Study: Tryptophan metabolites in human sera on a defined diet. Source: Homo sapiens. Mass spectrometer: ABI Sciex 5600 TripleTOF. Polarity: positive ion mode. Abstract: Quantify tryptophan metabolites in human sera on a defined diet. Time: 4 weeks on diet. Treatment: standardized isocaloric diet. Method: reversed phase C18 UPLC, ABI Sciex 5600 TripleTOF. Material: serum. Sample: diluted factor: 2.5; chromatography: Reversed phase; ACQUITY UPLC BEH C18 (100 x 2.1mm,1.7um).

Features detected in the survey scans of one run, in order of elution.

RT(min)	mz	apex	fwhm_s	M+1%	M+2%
19.67	139.048	1.8e2	18	-	-
19.67	109.072	1.6e2	12	-	-
19.67	194.136	1.4e2	18	-	-
19.67	255.255	1.3e2	12	-	-
19.67	141.082	1.2e2	11	-	-
19.67	138.979	1.2e2	23	-	-
19.67	135.128	1.1e2	14	-	-
19.67	126.066	8.8e1	14	-	-
19.67	97.962	8.7e1	16	-	-
19.67	205.107	8.4e1	9	-	-
19.67	111.089	8.3e1	18	-	-
19.67	98.991	7.8e1	14	-	-
19.67	123.126	6.5e1	28	-	-
19.67	85.000	5.4e1	28	-	-
19.74	186.002	1.0e2	16	-	-
19.74	213.910	9.0e1	18	-	-
19.74	138.993	7.6e1	16	-	-
19.74	209.101	5.2e1	28	-	-
19.74	140.974	5.1e1	37	-	-
19.74	89.513	3.7e1	25	-	-
19.78	158.132	3.7e1	28	-	-
19.90	335.162	6.5e2	14	-	-
19.90	94.973	4.7e2	9	-	-
19.90	187.078	3.2e2	14	-	-
19.90	133.941	2.2e2	11	-	-
